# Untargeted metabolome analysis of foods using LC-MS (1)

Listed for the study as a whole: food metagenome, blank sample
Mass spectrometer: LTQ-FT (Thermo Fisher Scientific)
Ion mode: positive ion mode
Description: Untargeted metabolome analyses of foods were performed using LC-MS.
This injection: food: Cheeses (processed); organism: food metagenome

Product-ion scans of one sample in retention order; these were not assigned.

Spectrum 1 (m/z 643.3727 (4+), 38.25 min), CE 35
above 50% of base peak at m/z 881.417; 810.581; 588.132.
10-50% at m/z 1938.773; 882.237; 811.562; 778.527; 761.918; 739.271; 713.534; 667.730; 578.695; 550.428; 405.922.
below 10% at m/z 824.867; 815.892; 710.902; 668.630; 615.629; 570.412; 462.464; 442.184.

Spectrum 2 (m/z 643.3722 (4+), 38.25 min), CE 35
above 50% of base peak at m/z 881.389; 810.573; 588.155; 406.006.
10-50% at m/z 1988.460; 1963.495; 882.378; 811.586; 778.409; 761.815; 739.311; 713.537; 668.609; 667.575; 582.423; 579.038; 570.488; 550.453; 548.109; 544.328.
below 10% at m/z 775.301; 740.230.

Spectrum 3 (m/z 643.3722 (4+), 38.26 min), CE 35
above 50% of base peak at m/z 881.298; 810.535; 588.059.
10-50% at m/z 882.165; 811.513; 778.086; 739.728; 739.081; 713.479; 668.551; 667.512; 578.752; 550.382; 405.924.
below 10% at m/z 824.793; 815.847; 762.214; 615.368; 583.710; 582.185; 570.441; 544.258.

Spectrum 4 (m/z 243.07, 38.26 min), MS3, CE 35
above 50% of base peak at m/z 224.970; 197.110.
10-50% at m/z 215.073; 132.075.

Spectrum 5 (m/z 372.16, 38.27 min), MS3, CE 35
above 50% of base peak at m/z 243.003.
10-50% at m/z 354.274; 215.066.
below 10% at m/z 344.182; 326.161; 225.134.

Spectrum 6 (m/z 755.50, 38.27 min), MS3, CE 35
above 50% of base peak at m/z 737.379; 624.309; 607.251.
10-50% at m/z 606.574; 596.441; 589.485; 585.434; 579.282; 525.357; 508.401; 507.387; 495.195; 494.394; 492.955; 486.225; 468.371; 454.164; 451.141; 437.039.
below 10% at m/z 709.541; 467.287; 384.421.

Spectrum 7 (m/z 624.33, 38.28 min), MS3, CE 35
above 50% of base peak at m/z 607.261.
10-50% at m/z 606.499; 596.375; 589.057; 579.317; 510.297; 508.233; 495.165; 367.178.
below 10% at m/z 605.618; 578.466; 537.255; 493.278; 492.252; 482.124; 468.242; 451.041; 411.253; 384.145; 381.096; 353.281.

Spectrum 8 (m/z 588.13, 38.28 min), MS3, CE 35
above 50% of base peak at m/z 578.613; 548.959; 548.106; 544.169; 389.572.
10-50% at m/z 579.231; 575.985; 571.496; 570.356; 550.405; 540.546; 539.423; 492.391; 470.215; 446.044; 442.246; 394.377; 334.888.
below 10% at m/z 516.773; 334.201; 323.871; 240.441.

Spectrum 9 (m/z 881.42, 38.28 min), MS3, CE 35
above 50% of base peak at m/z 872.347; 667.599.
10-50% at m/z 873.210; 863.816; 859.353; 858.444; 825.082; 816.205; 808.024; 779.842; 778.612; 777.907; 775.266; 761.492; 760.584; 707.626; 668.500; 650.602; 649.476; 570.499; 554.433; 442.303.

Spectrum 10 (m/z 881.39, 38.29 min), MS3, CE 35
above 50% of base peak at m/z 872.850; 872.067; 761.732; 667.514.
10-50% at m/z 863.958; 859.698; 850.385; 832.382; 824.869; 811.327; 795.470; 779.592; 778.669; 777.595; 768.699; 731.033; 675.147; 633.761; 570.523; 539.474; 525.422; 442.299.

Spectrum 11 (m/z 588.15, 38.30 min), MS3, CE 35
above 50% of base peak at m/z 578.664; 547.923; 530.722; 389.371.
10-50% at m/z 579.532; 570.273; 567.240; 549.338; 539.131; 535.463; 531.332; 525.924; 525.138; 516.943; 475.115; 472.416; 470.050; 442.314; 334.303; 284.060; 241.120; 239.863.

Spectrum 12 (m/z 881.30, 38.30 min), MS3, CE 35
above 50% of base peak at m/z 872.268; 667.681.
10-50% at m/z 867.585; 858.913; 853.412; 851.491; 850.284; 836.279; 831.974; 824.684; 817.913; 815.694; 779.840; 778.799; 777.849; 768.717; 730.875; 683.424; 668.480; 651.611; 414.292; 284.266.
